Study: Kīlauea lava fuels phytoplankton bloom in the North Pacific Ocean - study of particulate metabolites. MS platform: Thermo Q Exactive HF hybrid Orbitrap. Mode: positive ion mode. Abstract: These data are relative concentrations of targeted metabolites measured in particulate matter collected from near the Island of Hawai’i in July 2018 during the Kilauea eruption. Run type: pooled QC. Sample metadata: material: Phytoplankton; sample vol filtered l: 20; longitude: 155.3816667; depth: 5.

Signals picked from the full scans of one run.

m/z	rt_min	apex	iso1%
209.1536	8.65	3.4e4	-
331.2480	8.68	3.7e4	-
112.5191	8.68	3.7e4	-
357.1685	8.68	3.5e4	-
222.5734	8.68	6.6e4	-
99.0141	8.68	5.6e4	-
220.0788	8.68	3.4e4	-
90.0086	8.69	4.6e4	-
169.0088	8.69	6.6e4	-
224.9714	8.69	3.6e4	-
188.5634	8.70	1.7e5	-
92.5228	8.70	3.7e4	-
129.5358	8.70	3.4e4	-
95.0496	8.71	1.9e5	-
102.0917	8.71	8.3e4	-
102.0429	8.72	4.6e4	-
90.0088	8.72	4.3e4	-
343.2956	8.72	1.1e5	-
112.5198	8.72	4.1e4	-
290.9635	8.73	5.4e4	-
277.1800	8.73	3.7e4	-
141.0139	8.75	9.3e4	-
387.1802	8.76	2.7e5	23
404.2068	8.77	2.1e5	24
94.5459	8.77	1.4e5	-
432.2383	8.77	1.1e5	30
99.0141	8.77	6.9e4	-
214.9832	8.77	5.4e4	-
90.0086	8.77	4.7e4	-
105.0703	8.77	3.4e4	-
171.1014	8.78	3.5e4	-
102.0917	8.79	7.6e4	-
90.0084	8.80	4.9e4	-
95.0496	8.81	1.6e5	-
188.5634	8.82	1.6e5	-
94.5463	8.82	1.1e5	-
102.0916	8.82	7.6e4	-
102.0259	8.82	6.0e4	-
169.0086	8.83	6.8e4	-
102.0425	8.83	6.6e4	-
110.0295	8.84	3.7e4	-
171.9594	8.84	3.3e4	-
143.0108	8.84	2.6e5	-
95.0496	8.84	1.7e5	-
195.1016	8.85	9.7e4	-
167.0703	8.85	4.9e4	-
102.0259	8.85	7.3e4	-
216.9833	8.86	3.7e4	-
112.5198	8.86	5.4e4	-
95.0496	8.87	1.7e5	-
94.5459	8.87	1.4e5	-
99.0140	8.87	6.3e4	-
131.0350	8.87	6.3e4	-
274.2740	8.88	8.6e5	17
188.5633	8.88	1.5e5	-
90.0088	8.88	4.6e4	-
304.6903	8.89	3.4e4	-
208.1332	8.90	5.3e4	-
112.0374	8.90	3.5e4	-
217.9789	8.90	4.0e4	-
169.0087	8.91	5.8e4	-
277.1799	8.91	1.1e5	-
230.2479	8.91	7.7e4	-
90.0086	8.91	7.0e4	-
112.5198	8.91	4.0e4	-
295.1904	8.92	1.2e5	-
267.1591	8.92	3.8e4	-
249.1849	8.92	3.8e4	-
90.0086	8.92	5.4e4	-
111.0234	8.93	5.5e4	-
292.8853	8.94	3.5e4	-
102.0423	8.94	7.1e4	-
133.5301	8.94	4.9e4	-
287.9809	8.94	4.5e4	-
156.9906	8.95	5.2e5	5
141.9835	8.95	1.5e5	-
185.9647	8.95	1.2e5	-
303.8838	8.95	1.2e5	-
244.2271	8.95	5.6e4	-
131.0350	8.95	5.0e4	-
203.9308	8.95	4.2e4	-
187.9617	8.95	3.9e4	-
215.9800	8.96	4.8e5	-
99.0140	8.96	6.7e4	-
262.9682	8.96	3.8e4	-
307.2266	8.96	3.5e4	-
123.0405	8.96	6.2e5	-
244.9573	8.96	2.2e5	-
246.9544	8.96	1.4e5	-
169.0087	8.96	7.2e4	-
222.5726	8.96	6.7e4	-
110.0295	8.96	3.7e4	-
112.5197	8.97	5.2e4	-
149.9880	8.97	3.4e4	-
251.1278	8.97	4.2e4	-
140.0212	8.98	4.7e5	-
188.5633	8.98	2.2e5	-
136.0999	8.98	6.8e4	-
355.1751	8.98	4.4e4	-
147.0078	8.98	3.5e4	-
192.0957	8.98	7.1e5	10
193.1020	8.98	2.6e5	19
313.1786	8.98	2.2e5	-
359.2428	8.98	2.0e5	32
134.0903	8.98	1.4e5	-
231.1380	8.98	5.6e4	-
164.1009	8.98	5.4e4	-
90.0088	8.98	4.6e4	-
174.9990	8.98	4.3e4	-
146.0205	8.98	3.4e4	-
135.0966	8.99	8.1e5	14
191.0894	8.99	4.5e4	-
102.0917	8.99	8.8e4	-
131.0351	8.99	6.6e4	-
99.0141	8.99	6.6e4	-
268.1794	8.99	3.4e4	-
95.0496	9.00	1.9e5	-
307.0964	9.00	7.3e4	-
249.1485	9.00	4.4e4	-
112.5197	9.01	3.7e4	-
123.0405	9.01	6.1e5	6
221.0767	9.01	7.7e4	-
222.5749	9.02	5.9e4	-
372.0633	9.03	3.7e4	-
123.5475	9.03	3.5e4	-
143.5621	9.03	3.7e4	-
188.5634	9.04	2.1e5	-
90.0088	9.04	5.0e4	-
133.0330	9.04	4.2e4	-
95.0496	9.04	2.1e5	-
102.0916	9.04	8.3e4	-
119.0857	9.04	3.5e4	-
112.5196	9.05	3.6e4	-
200.9913	9.06	6.0e4	-
185.0234	9.06	2.7e5	-
157.0285	9.06	2.3e5	-
113.0359	9.06	1.3e5	-
146.0386	9.06	1.0e5	-
111.5411	9.07	4.6e5	-
178.1227	9.07	2.3e5	-
318.2811	9.07	1.4e5	-
273.1045	9.07	8.2e4	-
111.5380	9.07	6.8e4	-
131.0349	9.07	6.8e4	-
256.2634	9.07	6.1e4	-
274.0349	9.07	5.6e4	-
103.0344	9.07	4.7e4	-
274.5109	9.07	3.8e4	-
317.2847	9.07	3.6e4	-
95.0496	9.07	1.9e5	-
222.5728	9.07	9.0e4	-
275.4507	9.07	7.6e4	-
123.0405	9.08	5.8e5	-
112.5195	9.08	5.4e4	-
107.0495	9.08	3.6e4	-
102.0424	9.08	5.8e4	-
90.0088	9.08	4.0e4	-
154.0049	9.10	7.2e4	-
169.0087	9.10	6.2e4	-
227.2005	9.10	4.7e4	-
186.2216	9.11	1.3e5	-
195.0504	9.11	3.3e4	-
199.9880	9.12	9.1e5	-
212.0323	9.12	1.0e5	-
101.7686	9.12	3.6e4	-
94.5460	9.12	1.3e5	-
131.0350	9.12	4.9e4	-
222.5733	9.13	7.0e4	-
272.2220	9.13	5.5e4	-
141.9835	9.13	1.1e5	-
143.5621	9.13	3.5e4	-
254.2115	9.14	4.8e4	-
198.1853	9.14	3.8e4	-
90.0088	9.15	4.1e4	-
188.5634	9.15	1.8e5	-
111.5379	9.15	5.4e4	-
92.5228	9.15	3.6e4	-
95.0496	9.16	1.7e5	-
150.1278	9.16	6.5e4	-
103.0376	9.17	1.2e5	-
169.0087	9.17	6.7e4	-
209.1536	9.17	3.4e4	-
102.0917	9.17	7.4e4	-
272.2584	9.18	3.9e4	-
110.0295	9.18	3.5e4	-
94.5466	9.18	1.2e5	-
102.0428	9.18	6.4e4	-
112.5198	9.19	5.2e4	-
151.0052	9.19	4.6e4	-
188.5634	9.20	1.7e5	-
169.0084	9.20	7.0e4	-
102.0917	9.20	7.3e4	-
95.0496	9.21	1.6e5	-
114.0174	9.21	3.6e4	-
331.1903	9.21	3.4e4	-
318.3003	9.21	3.0e5	22
90.0088	9.21	4.8e4	-
98.0140	9.21	4.2e4	-
169.0085	9.22	6.4e4	-
99.0141	9.22	5.4e4	-
